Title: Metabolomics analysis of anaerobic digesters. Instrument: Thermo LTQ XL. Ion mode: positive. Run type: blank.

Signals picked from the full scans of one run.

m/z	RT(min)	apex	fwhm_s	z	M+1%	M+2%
287.117	10.72	4.9e4	18	-	-	-
463.303	10.72	8.0e3	22	-	-	-
524.305	10.72	6.5e3	7	-	-	-
507.327	10.72	5.6e3	17	-	-	-
129.102	10.72	5.0e3	13	-	-	-
459.352	10.72	4.7e3	16	-	-	-
79.989	10.73	2.6e5	6	-	-	-
247.166	10.73	8.9e3	10	-	-	-
154.093	10.75	8.0e3	7	-	-	-
170.146	10.75	6.1e3	41	-	-	-
64.015	10.78	1.6e5	13	-	-	-
74.096	10.78	1.1e5	31	-	-	-
172.152	10.78	5.1e3	12	-	-	-
455.349	10.79	1.5e4	13	1	24	-
496.420	10.79	6.9e3	6	-	-	-
267.172	10.79	6.1e3	20	-	-	-
288.116	10.81	6.3e3	11	-	-	-
124.095	10.82	9.3e3	5	-	-	-
391.284	10.82	6.3e3	52	-	-	-
82.052	10.82	4.6e3	9	-	-	-
178.123	10.84	4.8e3	12	-	-	-
101.071	10.85	1.4e5	4	-	-	-
547.402	10.85	4.9e3	7	-	-	-
64.015	10.87	1.8e5	6	-	-	-
60.057	10.87	1.3e4	11	-	-	-
512.414	10.88	6.7e3	9	-	-	-
286.120	10.88	6.7e3	7	-	-	-
164.106	10.90	9.2e3	16	-	-	-
114.893	10.91	6.3e3	11	-	-	-
64.015	10.93	1.9e5	4	-	-	-
104.992	10.93	1.7e4	14	-	-	-
268.103	10.93	5.7e3	6	-	-	-
105.042	10.96	8.9e3	16	-	-	-
109.076	10.96	8.5e3	28	-	-	-
182.031	10.96	8.2e3	9	-	-	-
56.049	10.96	6.3e3	37	-	-	-
247.167	10.96	5.3e3	7	-	-	-
64.015	10.98	2.3e5	12	-	-	-
101.071	10.98	1.7e5	6	-	-	-
287.116	10.98	4.6e4	10	-	-	-
194.627	10.98	5.2e3	52	-	-	-
96.922	10.99	1.2e4	7	-	-	-
294.929	10.99	5.4e3	5	-	-	-
114.091	11.01	8.5e3	7	-	-	-
459.307	11.01	5.8e3	7	-	-	-
165.109	11.02	2.6e4	18	-	-	-
158.012	11.02	1.3e4	7	-	-	-
81.044	11.02	9.4e3	18	-	-	-
526.430	11.02	6.6e3	24	-	-	-
67.029	11.02	6.2e3	8	-	-	-
394.353	11.02	5.7e3	11	-	-	-
202.969	11.02	5.5e3	39	-	-	-
170.128	11.04	2.5e4	49	-	-	-
74.096	11.05	9.5e4	7	-	-	-
144.982	11.05	5.4e3	5	-	-	-
164.106	11.07	9.8e3	19	-	-	-
79.029	11.08	1.2e4	15	-	-	-
82.052	11.08	8.4e3	13	-	-	-
199.180	11.08	6.6e3	6	-	-	-
297.991	11.10	5.9e3	10	-	-	-
590.425	11.11	9.4e3	39	-	-	-
300.132	11.11	7.9e3	195	-	-	-
83.060	11.11	7.4e3	11	-	-	-
107.055	11.11	5.5e3	12	-	-	-
118.116	11.11	5.4e3	13	-	-	-
163.968	11.11	5.4e3	15	-	-	-
172.152	11.11	4.9e3	12	-	-	-
181.028	11.13	1.2e5	167	-	-	-
96.921	11.13	1.6e4	31	-	-	-
104.107	11.13	9.5e3	38	-	-	-
60.044	11.14	2.4e5	16	-	-	-
287.116	11.14	4.2e4	8	-	-	-
165.109	11.14	3.0e4	7	-	-	-
503.333	11.14	8.7e3	19	-	-	-
146.093	11.14	8.2e3	11	-	-	-
391.284	11.14	6.8e3	17	-	-	-
459.307	11.16	8.1e3	14	-	-	-
101.071	11.17	2.0e5	21	-	-	-
140.001	11.17	9.6e4	35	-	-	-
153.090	11.17	6.6e4	26	-	-	-
394.352	11.17	5.7e3	14	-	-	-
480.280	11.17	5.5e3	21	-	-	-
104.992	11.19	1.9e4	19	-	-	-
524.304	11.19	5.4e3	6	-	-	-
95.024	11.20	7.6e3	26	-	-	-
286.121	11.20	5.7e3	10	-	-	-
507.328	11.20	5.4e3	19	-	-	-
74.096	11.22	1.0e5	31	-	-	-
165.109	11.22	2.8e4	8	-	-	-
64.015	11.23	2.7e5	14	-	-	-
120.966	11.23	6.4e4	20	-	-	-
88.075	11.23	5.1e4	35	-	-	-
407.205	11.23	6.6e3	5	-	-	-
463.302	11.25	9.1e3	21	-	-	-
114.893	11.25	8.6e3	12	-	-	-
59.066	11.25	6.5e3	5	-	-	-
288.117	11.25	6.2e3	20	-	-	-
172.152	11.27	4.7e3	5	-	-	-
326.066	11.28	9.5e3	66	-	-	-
165.113	11.30	5.0e4	31	-	-	-
